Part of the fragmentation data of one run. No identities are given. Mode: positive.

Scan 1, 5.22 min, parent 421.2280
[148.9916,999]  [130.9792,783]  [419.1776,603]  [421.2270,449]  [167.0027,390]  [321.1333,263]  [146.9602,258]  [112.9670,227]  [393.9650,204]  [287.9344,154]

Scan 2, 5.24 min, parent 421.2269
[130.9788,999]  [148.9918,646]  [167.0057,345]  [421.2266,219]  [129.0780,190]  [146.9628,169]  [112.9677,141]  [118.9782,121]  [289.9353,117]  [86.0713,115]

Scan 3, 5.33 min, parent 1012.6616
[441.2881,999]  [328.2013,594]  [554.3762,539]  [685.4504,460]  [653.4494,257]  [442.2893,216]  [227.1614,215]  [686.4544,200]  [555.3794,159]  [326.2334,113]

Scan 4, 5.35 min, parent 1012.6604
[441.2881,999]  [554.3778,539]  [328.2032,525]  [685.4498,467]  [653.4494,233]  [227.1587,190]  [442.2896,184]  [555.3823,164]  [686.4537,136]  [654.4560,116]

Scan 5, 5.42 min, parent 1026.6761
[455.3076,999]  [568.3943,688]  [342.2193,627]  [685.4496,623]  [441.2657,423]  [667.4634,401]  [456.3105,259]  [686.4526,230]  [227.1602,208]  [569.3978,208]

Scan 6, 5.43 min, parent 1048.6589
[1048.6589,999]  [707.4329,56]  [804.4789,41]  [935.5724,20]  [708.4360,20]  [805.4847,12]  [685.4466,9]  [936.5929,8]  [709.4502,8]  [342.2187,8]

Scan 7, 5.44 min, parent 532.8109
[476.2672,999]  [374.7240,646]  [476.7682,592]  [532.8090,591]  [362.1940,503]  [410.7162,420]  [411.2241,296]  [419.7231,280]  [375.2271,245]  [86.0686,215]

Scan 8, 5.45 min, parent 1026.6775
[455.3073,999]  [342.2190,693]  [568.3941,691]  [685.4505,621]  [441.2661,416]  [667.4615,340]  [227.1607,285]  [456.3104,243]  [686.4532,242]  [569.3967,218]

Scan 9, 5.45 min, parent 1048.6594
[1048.6570,999]  [707.4341,36]  [804.4745,25]  [935.5760,24]  [805.4756,18]  [708.4479,13]  [685.4598,10]  [1046.6456,10]  [594.3512,8]  [879.4953,7]

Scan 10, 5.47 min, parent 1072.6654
[483.3387,999]  [703.4056,839]  [441.2664,759]  [596.4232,638]  [370.2510,583]  [1070.6429,550]  [704.4114,384]  [227.1598,282]  [597.4290,249]  [484.3420,244]

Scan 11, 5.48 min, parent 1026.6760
[455.3073,999]  [568.3958,713]  [342.2190,689]  [685.4507,630]  [441.2659,514]  [667.4619,331]  [227.1612,257]  [569.3958,246]  [686.4549,246]  [456.3106,226]

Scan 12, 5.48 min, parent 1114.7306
[469.3236,999]  [582.4100,813]  [759.4894,661]  [356.2347,632]  [441.2671,544]  [681.4810,426]  [470.3284,284]  [583.4147,250]  [760.4936,236]  [227.1620,178]

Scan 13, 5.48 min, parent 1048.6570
[1048.6592,999]  [804.4775,53]  [707.4287,50]  [805.4742,29]  [708.4290,25]  [935.5870,23]  [686.4526,12]  [936.5854,12]

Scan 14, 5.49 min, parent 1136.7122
[1136.7101,999]  [818.5084,47]  [781.4705,36]  [819.4948,16]  [782.4927,14]

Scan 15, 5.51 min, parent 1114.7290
[469.3219,999]  [582.4089,686]  [759.4906,573]  [356.2357,548]  [441.2668,498]  [681.4802,392]  [470.3275,284]  [760.4924,284]  [583.4170,261]  [227.1608,213]

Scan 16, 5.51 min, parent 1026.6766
[455.3083,999]  [568.3930,612]  [685.4485,515]  [342.2175,415]  [441.2650,347]  [667.4630,269]  [456.3102,219]  [686.4512,198]  [227.1613,191]  [668.4637,156]

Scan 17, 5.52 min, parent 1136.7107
[1136.7123,999]  [818.4907,55]  [781.4650,49]  [782.4684,33]

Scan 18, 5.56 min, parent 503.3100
[503.3087,999]  [389.2387,181]  [501.3391,156]  [311.2847,112]  [460.3224,75]  [459.3106,72]  [390.2384,61]  [165.0332,48]

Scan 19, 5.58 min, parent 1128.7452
[483.3398,999]  [596.4268,870]  [759.4886,793]  [370.2518,652]  [441.2662,652]  [695.4949,408]  [597.4314,321]  [760.4907,273]  [484.3425,248]  [227.1604,236]

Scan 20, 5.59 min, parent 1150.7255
[1150.7277,999]  [832.5042,34]  [781.4730,32]  [833.5150,21]  [782.4873,11]  [834.5320,7]  [597.4229,6]

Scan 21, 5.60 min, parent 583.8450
[583.8435,999]  [399.2129,251]  [399.7176,206]  [424.7313,163]  [388.7408,150]  [86.0686,107]  [425.2288,102]  [400.2216,83]  [485.2444,82]  [575.3409,80]

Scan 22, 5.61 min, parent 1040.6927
[469.3236,999]  [582.4105,730]  [685.4500,701]  [356.2359,619]  [441.2657,475]  [681.4803,346]  [227.1603,267]  [686.4520,253]  [583.4140,251]  [470.3276,249]

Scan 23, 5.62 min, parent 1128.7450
[483.3394,999]  [596.4264,922]  [759.4881,758]  [441.2661,689]  [370.2506,581]  [695.4970,487]  [597.4280,340]  [760.4900,293]  [484.3420,237]  [696.5026,225]

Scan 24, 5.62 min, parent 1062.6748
[1062.6733,999]  [707.4359,44]  [417.1382,35]  [818.4948,26]  [530.2299,25]  [949.5873,17]  [819.4987,17]  [708.4408,13]  [231.0658,10]  [302.1052,10]

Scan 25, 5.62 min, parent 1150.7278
[1150.7258,999]  [832.5104,50]  [781.4667,34]  [782.4736,18]  [833.5135,15]

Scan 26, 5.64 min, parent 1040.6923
[469.3235,999]  [356.2352,739]  [582.4102,703]  [685.4506,671]  [441.2662,476]  [681.4800,309]  [470.3264,261]  [686.4535,251]  [227.1605,246]  [583.4141,210]

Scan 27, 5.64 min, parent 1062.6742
[1062.6737,999]  [707.4347,56]  [818.4917,36]  [417.1357,16]  [708.4374,16]  [819.4929,15]  [950.5926,12]  [1060.6550,12]  [949.5914,10]  [530.2203,10]

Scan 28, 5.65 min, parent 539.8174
[539.8156,999]  [497.2736,972]  [483.7755,840]  [483.2732,765]  [362.1949,446]  [417.7244,421]  [381.7315,300]  [418.2233,282]  [382.2311,252]  [498.2775,251]

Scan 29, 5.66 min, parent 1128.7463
[483.3384,999]  [596.4259,843]  [441.2656,657]  [759.4908,633]  [370.2524,514]  [695.4968,400]  [597.4247,283]  [484.3401,227]  [760.4904,227]  [328.1771,196]

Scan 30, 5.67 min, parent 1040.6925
[469.3239,999]  [356.2354,731]  [582.4105,684]  [685.4503,642]  [441.2662,488]  [681.4802,307]  [470.3273,294]  [686.4542,266]  [227.1611,251]  [583.4133,230]

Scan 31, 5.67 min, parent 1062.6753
[1062.6747,999]  [818.4853,40]  [707.4313,35]  [1060.6511,25]  [708.4340,18]  [949.5832,17]  [819.4877,15]  [950.5809,10]  [417.1330,9]  [530.2272,8]

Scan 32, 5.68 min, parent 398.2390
[398.2389,999]  [70.0355,38]  [283.2506,32]  [110.0451,31]  [315.2020,31]

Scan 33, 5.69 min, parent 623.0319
[540.0040,999]  [623.0320,820]  [477.9854,389]  [558.0140,342]  [393.9640,262]  [475.9902,242]  [455.9827,226]  [331.9449,173]  [413.9720,168]  [415.9665,153]

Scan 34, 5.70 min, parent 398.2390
[398.2393,999]  [396.2148,44]

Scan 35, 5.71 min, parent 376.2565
[145.0799,999]  [119.0620,712]  [159.0971,435]  [117.0460,368]  [131.0634,206]  [146.0822,188]  [86.0340,175]  [160.1000,110]  [129.0477,61]  [185.1160,61]

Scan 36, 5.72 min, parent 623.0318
[540.0042,999]  [623.0312,814]  [477.9851,399]  [558.0146,325]  [393.9640,245]  [475.9890,235]  [455.9838,222]  [331.9443,151]  [413.9708,146]  [415.9668,142]

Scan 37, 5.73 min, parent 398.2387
[398.2386,999]  [283.2522,61]  [115.9382,53]  [129.0788,53]

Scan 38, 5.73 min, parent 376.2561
[145.0803,999]  [119.0625,693]  [159.0973,535]  [131.0637,212]  [86.0335,188]  [146.0825,185]  [117.0471,156]  [120.0633,133]  [157.0807,129]  [376.2526,104]

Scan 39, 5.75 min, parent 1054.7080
[483.3397,999]  [685.4506,739]  [370.2517,724]  [596.4259,724]  [441.2657,507]  [695.4959,358]  [686.4528,300]  [227.1608,285]  [484.3432,264]  [597.4284,249]

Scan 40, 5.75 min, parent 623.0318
[540.0039,999]  [623.0312,925]  [477.9851,398]  [558.0151,341]  [393.9642,249]  [475.9896,244]  [455.9824,190]  [413.9701,149]  [415.9671,145]  [331.9448,134]

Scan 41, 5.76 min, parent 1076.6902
[1076.6899,999]  [707.4333,49]  [832.5054,41]  [833.5135,13]  [963.6013,12]  [708.4367,12]  [685.4517,11]  [483.3397,6]  [964.6112,6]  [696.5008,5]

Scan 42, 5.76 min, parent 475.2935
[251.0336,999]  [307.0990,846]  [363.1632,639]  [308.1027,199]  [364.1655,188]  [252.0365,174]  [147.0962,35]  [419.2336,31]  [174.9965,29]  [325.1125,27]

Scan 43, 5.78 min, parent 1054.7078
[483.3392,999]  [685.4503,720]  [370.2514,688]  [596.4260,663]  [441.2649,518]  [695.4967,343]  [686.4543,274]  [227.1606,259]  [484.3419,254]  [597.4306,239]

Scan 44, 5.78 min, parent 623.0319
[540.0037,999]  [623.0314,841]  [477.9848,392]  [558.0155,315]  [393.9636,243]  [475.9899,202]  [455.9831,197]  [415.9669,152]  [413.9723,147]  [331.9449,128]

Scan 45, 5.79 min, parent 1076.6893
[1076.6892,999]  [707.4335,46]  [832.5088,33]  [1074.6707,22]  [708.4395,20]  [963.6080,16]  [833.4999,10]  [523.4700,7]  [686.4570,7]  [685.4543,6]

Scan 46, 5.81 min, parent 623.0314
[540.0041,999]  [623.0308,772]  [477.9857,377]  [558.0151,303]  [393.9643,249]  [475.9904,211]  [455.9822,201]  [413.9705,147]  [415.9666,129]  [331.9452,116]

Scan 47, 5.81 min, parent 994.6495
[685.4507,999]  [994.6504,867]  [441.2711,547]  [554.3730,410]  [686.4536,376]  [227.1606,349]  [423.2796,316]  [310.1913,267]  [328.1800,250]  [536.3646,181]

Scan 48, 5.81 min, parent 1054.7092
[483.3394,999]  [685.4489,813]  [370.2507,770]  [596.4269,754]  [441.2666,511]  [695.4957,349]  [686.4547,295]  [484.3431,289]  [597.4309,277]  [227.1606,248]

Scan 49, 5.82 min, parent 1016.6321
[1016.6318,999]  [707.4373,8]  [772.4459,7]  [903.5520,6]

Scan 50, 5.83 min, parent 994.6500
[685.4509,999]  [994.6496,778]  [441.2727,510]  [554.3737,468]  [227.1607,380]  [686.4538,355]  [310.1921,336]  [423.2781,302]  [328.1804,265]  [328.1964,238]

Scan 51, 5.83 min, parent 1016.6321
[1016.6318,999]  [707.4335,8]  [772.4493,8]

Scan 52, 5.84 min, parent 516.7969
[516.7954,999]  [460.7522,499]  [460.2548,472]  [358.7069,286]  [394.7018,254]  [362.1932,188]  [395.2027,167]  [363.1630,143]  [359.2104,130]  [403.7085,121]

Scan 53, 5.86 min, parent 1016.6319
[1016.6322,999]  [707.4314,6]  [772.4506,6]

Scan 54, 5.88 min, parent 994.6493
[685.4505,999]  [994.6488,835]  [441.2774,602]  [554.3748,453]  [686.4529,441]  [328.1797,435]  [227.1596,430]  [423.2785,370]  [310.1898,297]  [229.1037,270]

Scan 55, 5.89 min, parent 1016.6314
[1016.6317,999]  [772.4515,12]  [903.5365,8]  [707.4437,7]

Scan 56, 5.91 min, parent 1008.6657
[685.4501,999]  [1008.6653,860]  [441.2660,467]  [686.4530,365]  [455.3056,319]  [568.3938,309]  [227.1606,292]  [324.2085,289]  [437.2955,228]  [328.1775,222]

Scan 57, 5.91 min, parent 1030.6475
[1030.6473,999]  [707.4307,8]  [786.4626,5]  [917.5613,5]

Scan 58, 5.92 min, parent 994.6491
[994.6475,999]  [685.4521,537]  [441.2701,411]  [554.3744,368]  [328.1769,338]  [657.4190,279]  [671.4359,271]  [686.4570,267]  [310.1909,242]  [423.2806,223]

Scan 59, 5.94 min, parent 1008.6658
[685.4503,999]  [1008.6649,929]  [441.2658,487]  [686.4539,394]  [455.3057,350]  [568.3937,349]  [227.1609,316]  [324.2077,286]  [437.2961,253]  [328.1777,240]

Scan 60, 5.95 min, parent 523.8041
[523.8058,999]  [467.7607,628]  [467.2597,616]  [401.7090,297]  [365.7144,286]  [402.2134,247]  [362.1923,235]  [366.2198,228]  [86.0691,201]  [468.2623,188]

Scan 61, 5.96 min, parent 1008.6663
[685.4505,999]  [1008.6652,939]  [441.2664,479]  [686.4539,394]  [455.3057,363]  [568.3938,335]  [227.1610,312]  [324.2078,289]  [437.2965,260]  [328.1777,236]

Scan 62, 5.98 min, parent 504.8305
[502.3760,999]  [86.0695,763]  [227.1602,468]  [501.3726,445]  [199.1640,415]  [201.1072,339]  [229.1017,271]  [324.2092,260]  [503.3164,248]  [328.1760,230]

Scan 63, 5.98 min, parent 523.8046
[523.8035,999]  [467.2606,617]  [365.7177,346]  [467.7662,297]  [401.7098,281]  [362.1918,245]  [366.2171,146]  [410.7131,144]  [402.2175,127]  [86.0687,113]

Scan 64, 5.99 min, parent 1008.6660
[685.4501,999]  [1008.6660,891]  [441.2658,526]  [455.3062,400]  [686.4534,399]  [568.3937,376]  [227.1607,344]  [324.2071,328]  [328.1775,287]  [437.2963,271]

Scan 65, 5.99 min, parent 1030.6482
[1030.6478,999]  [707.4352,8]  [786.4670,6]

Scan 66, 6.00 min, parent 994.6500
[671.4342,999]  [994.6492,979]  [441.2671,742]  [227.1610,454]  [328.1777,427]  [554.3729,391]  [672.4362,371]  [455.3058,326]  [685.4524,307]  [229.1040,260]

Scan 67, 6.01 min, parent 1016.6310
[1016.6312,999]  [693.4206,8]  [688.4600,6]  [568.3854,6]  [772.4554,6]  [903.5375,5]  [455.2920,5]

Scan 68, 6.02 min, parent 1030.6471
[1030.6477,999]  [707.4347,9]  [786.4647,7]

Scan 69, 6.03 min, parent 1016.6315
[1016.6319,999]  [699.4634,35]  [455.2870,23]  [568.3904,20]  [342.1976,15]  [437.2966,14]  [909.5944,12]  [586.3812,12]  [324.2054,11]  [550.3752,10]

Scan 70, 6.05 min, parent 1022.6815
[1022.6821,999]  [699.4658,982]  [455.2831,587]  [568.3904,486]  [342.1945,444]  [685.4476,401]  [700.4672,401]  [227.1611,361]  [1018.6357,344]  [324.2071,275]

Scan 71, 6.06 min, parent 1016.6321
[1016.6302,999]  [699.4719,111]  [455.2829,60]  [685.4476,59]  [324.2077,56]  [437.2987,52]  [342.1933,49]  [909.5926,46]  [568.3940,42]  [441.2662,41]

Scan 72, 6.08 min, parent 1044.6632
[1044.6624,999]  [1041.6478,13]  [1040.6362,10]  [703.4038,8]  [1042.6437,8]  [459.2193,8]  [1030.6448,7]  [690.3889,7]  [689.3884,7]  [800.4782,6]

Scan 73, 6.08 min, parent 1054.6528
[1052.6298,999]  [703.4064,980]  [1054.6512,833]  [704.4088,379]  [459.2246,319]  [352.2424,289]  [483.3415,259]  [370.2515,200]  [596.4279,183]  [245.1179,181]

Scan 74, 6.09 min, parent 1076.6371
[1076.6349,999]  [1074.6079,40]  [299.2461,12]  [1067.6473,11]  [1056.6196,11]  [1066.6357,9]  [524.4692,7]  [523.4691,7]  [1068.6188,7]  [725.3856,6]

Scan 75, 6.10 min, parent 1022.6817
[685.4510,999]  [1022.6813,915]  [441.2663,470]  [686.4534,352]  [582.4099,308]  [469.3243,291]  [227.1606,262]  [338.2243,260]  [451.3122,218]  [328.1777,203]

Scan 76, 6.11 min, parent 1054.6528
[703.4097,999]  [1054.6503,936]  [459.2235,439]  [352.2396,424]  [704.4086,422]  [1052.6320,418]  [1044.6636,326]  [370.2509,209]  [245.1184,205]  [328.1753,200]

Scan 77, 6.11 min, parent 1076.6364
[1076.6351,999]  [1067.6487,21]  [1074.6187,21]  [1074.6776,20]  [1066.6426,17]  [523.4792,14]  [299.2447,11]  [1073.6697,9]  [1072.6718,9]  [1068.6567,8]

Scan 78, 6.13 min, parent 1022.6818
[685.4509,999]  [1022.6819,955]  [441.2660,469]  [686.4540,387]  [469.3235,329]  [582.4105,321]  [227.1608,286]  [338.2240,279]  [451.3129,248]  [328.1778,227]

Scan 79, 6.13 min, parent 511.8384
[199.1634,999]  [227.1600,892]  [86.0698,666]  [338.2255,663]  [201.1061,634]  [328.1769,599]  [256.2517,592]  [209.1748,484]  [356.2367,477]  [229.1031,441]

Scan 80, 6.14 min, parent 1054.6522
[703.4086,999]  [1044.6624,809]  [1054.6497,757]  [1045.6710,522]  [459.2247,484]  [704.4084,400]  [352.2397,376]  [328.1770,310]  [245.1185,247]  [370.2531,204]

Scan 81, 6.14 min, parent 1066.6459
[1066.6450,999]  [1048.6306,60]  [1062.6267,51]  [1063.6234,47]  [1044.6669,35]  [1049.6416,33]  [1045.6771,28]  [1064.6302,24]  [724.4569,20]  [685.4479,17]

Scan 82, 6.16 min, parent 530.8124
[530.8115,999]  [474.2680,404]  [372.7250,242]  [408.7184,203]  [362.1912,178]  [373.2299,158]  [474.7675,155]  [409.2184,141]  [417.7206,110]  [362.6991,96]

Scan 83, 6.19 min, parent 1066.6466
[1066.6456,999]  [1048.6389,90]  [1049.6411,46]  [1045.6733,40]  [724.4594,32]  [1044.6654,30]  [1063.6260,24]  [1050.6445,20]  [1062.6331,18]  [729.4111,12]

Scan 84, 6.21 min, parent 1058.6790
[1058.6793,999]  [1044.6646,20]  [1045.6652,11]  [707.4355,8]  [703.4080,8]  [1054.6506,6]  [1055.6550,6]

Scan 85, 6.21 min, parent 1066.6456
[1066.6449,999]  [1058.6776,109]  [1044.6602,86]  [1062.6860,81]  [1045.6632,61]  [1059.6772,50]  [1048.6301,47]  [1063.6807,47]  [1049.6395,44]  [1060.6925,24]

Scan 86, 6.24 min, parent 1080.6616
[1080.6628,999]  [1062.6476,90]  [1077.6383,56]  [1076.6340,52]  [1063.6571,38]  [1036.7191,27]  [738.4772,26]  [1078.6566,21]  [1058.6917,20]  [1037.6919,19]

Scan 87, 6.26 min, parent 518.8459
[199.1637,999]  [86.0692,962]  [227.1606,900]  [441.2644,699]  [201.1062,638]  [352.2406,611]  [328.1774,598]  [229.1016,508]  [342.1940,465]  [370.2526,378]

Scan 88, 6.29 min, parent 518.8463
[227.1611,999]  [86.0690,778]  [352.2401,597]  [199.1636,550]  [328.1765,499]  [370.2526,439]  [342.1933,352]  [201.1064,340]  [441.2637,327]  [229.1025,312]

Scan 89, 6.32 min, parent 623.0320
[540.0046,999]  [623.0311,878]  [477.9861,415]  [558.0153,334]  [475.9890,258]  [393.9643,246]  [455.9824,211]  [413.9708,172]  [415.9671,153]  [331.9444,143]

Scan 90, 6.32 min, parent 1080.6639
[1080.6609,999]  [1062.6541,51]  [1063.6476,37]  [1058.6805,28]  [1059.6859,28]  [738.4760,16]  [1076.6631,16]  [1064.6565,15]  [1036.6859,13]  [1077.6858,12]

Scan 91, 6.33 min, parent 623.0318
[540.0038,999]  [623.0320,805]  [477.9855,407]  [558.0153,338]  [393.9637,276]  [475.9896,249]  [455.9826,208]  [413.9702,177]  [415.9671,141]  [331.9446,123]

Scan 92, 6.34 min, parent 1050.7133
[1046.6683,999]  [699.4667,802]  [1050.7153,686]  [1047.6730,439]  [455.2812,437]  [342.1943,334]  [596.4268,326]  [700.4691,314]  [227.1600,257]  [483.3405,237]

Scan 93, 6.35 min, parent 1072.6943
[1072.6932,999]  [1058.6758,28]  [1059.6826,21]  [1068.6515,19]  [1067.6631,8]  [721.4531,7]  [1060.6808,7]  [1066.6492,6]  [1044.6501,5]

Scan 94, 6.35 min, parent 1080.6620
[1080.6606,999]  [1062.6554,51]  [1058.6802,36]  [1076.6978,32]  [1072.6792,29]  [1076.6492,27]  [1063.6439,26]  [1059.6807,26]  [738.4798,20]  [1077.6786,19]

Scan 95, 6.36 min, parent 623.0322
[540.0042,999]  [623.0312,826]  [477.9857,391]  [558.0154,349]  [393.9644,263]  [475.9901,220]  [455.9831,210]  [413.9715,149]  [415.9668,138]  [331.9447,137]

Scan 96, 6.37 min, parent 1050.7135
[699.4653,999]  [1050.7113,751]  [455.2817,558]  [1046.6666,491]  [700.4687,426]  [342.1938,414]  [596.4277,336]  [483.3393,325]  [227.1607,289]  [352.2413,249]

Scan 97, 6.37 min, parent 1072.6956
[1072.6954,999]  [1058.6829,28]  [1059.6764,18]  [1068.6455,16]  [1044.6555,7]  [1060.6880,7]  [1066.6456,7]

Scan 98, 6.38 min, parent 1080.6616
[1080.6625,999]  [1062.6500,69]  [1058.6820,43]  [1059.6926,42]  [1072.7014,27]  [1063.6515,22]  [1064.6511,20]  [729.4117,19]  [698.4818,19]  [1073.7021,18]

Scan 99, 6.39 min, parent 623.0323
[540.0041,999]  [623.0325,788]  [477.9855,380]  [558.0142,327]  [393.9644,246]  [475.9904,229]  [455.9832,190]  [413.9714,156]  [415.9667,143]  [331.9446,134]

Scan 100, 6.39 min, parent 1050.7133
[699.4678,999]  [1050.7134,836]  [455.2827,574]  [1046.6694,510]  [685.4493,375]  [700.4681,364]  [227.1607,332]  [596.4259,319]  [342.1935,310]  [937.6305,272]

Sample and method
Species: Staphylococcus sp.
Acquired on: impact HD
Setting: human skin isolate
Material: culture extract of skin isolate
Extract: SPE HLB, 100% MeOH elution
Medium: TSB
Dataset: Human Skin Microbiome Isolates
Keywords: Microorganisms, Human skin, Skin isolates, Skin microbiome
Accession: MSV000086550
